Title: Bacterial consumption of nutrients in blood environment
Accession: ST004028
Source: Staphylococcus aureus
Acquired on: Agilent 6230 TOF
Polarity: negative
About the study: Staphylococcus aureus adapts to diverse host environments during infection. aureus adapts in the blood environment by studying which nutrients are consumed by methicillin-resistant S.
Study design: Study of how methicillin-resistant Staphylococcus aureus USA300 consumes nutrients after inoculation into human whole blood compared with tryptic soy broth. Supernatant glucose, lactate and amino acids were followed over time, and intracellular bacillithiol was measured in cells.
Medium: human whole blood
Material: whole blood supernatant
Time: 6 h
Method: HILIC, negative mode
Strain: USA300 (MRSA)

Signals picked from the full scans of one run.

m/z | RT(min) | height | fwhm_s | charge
1037.987 | 2.28 | 9.8e3 | 11 | -
749.896 | 2.28 | 6.5e3 | 7 | -
135.027 | 2.30 | 2.9e4 | 10 | -
640.930 | 2.30 | 1.4e4 | 10 | -
700.904 | 2.30 | 9.0e3 | 8 | -
79.957 | 2.30 | 8.2e3 | 18 | -
1058.905 | 2.30 | 8.1e3 | 122 | -
714.422 | 2.30 | 7.9e3 | 5 | -
171.059 | 2.30 | 7.6e3 | 6 | -
812.399 | 2.30 | 7.3e3 | 5 | -
551.266 | 2.30 | 6.5e3 | 8 | -
564.933 | 2.31 | 2.8e4 | 10 | -
223.982 | 2.31 | 2.7e4 | 10 | -
569.989 | 2.31 | 2.2e4 | 7 | -
554.252 | 2.31 | 1.9e4 | 15 | -
436.181 | 2.31 | 1.9e4 | 10 | -
695.003 | 2.31 | 1.7e4 | 7 | -
689.945 | 2.31 | 1.6e4 | 9 | -
466.957 | 2.31 | 1.5e4 | 8 | -
787.924 | 2.31 | 1.5e4 | 9 | -
792.980 | 2.31 | 1.5e4 | 7 | -
765.944 | 2.31 | 1.2e4 | 8 | -
367.098 | 2.31 | 1.1e4 | 18 | -
271.005 | 2.31 | 1.1e4 | 7 | -
912.940 | 2.31 | 1.0e4 | 7 | -
453.137 | 2.31 | 9.9e3 | 17 | -
597.028 | 2.31 | 9.4e3 | 6 | -
654.449 | 2.31 | 9.4e3 | 5 | -
260.044 | 2.31 | 9.2e3 | 6 | -
814.953 | 2.31 | 8.9e3 | 5 | -
697.312 | 2.31 | 8.2e3 | 11 | -
820.017 | 2.31 | 7.9e3 | 5 | -
400.077 | 2.31 | 7.5e3 | 10 | -
447.202 | 2.31 | 7.3e3 | 8 | -
716.967 | 2.31 | 7.2e3 | 5 | -
235.995 | 2.31 | 7.0e3 | 8 | -
649.261 | 2.31 | 6.5e3 | 12 | -
899.433 | 2.31 | 6.5e3 | 6 | -
825.922 | 2.31 | 6.3e3 | 5 | -
126.002 | 2.33 | 1.9e4 | 12 | -
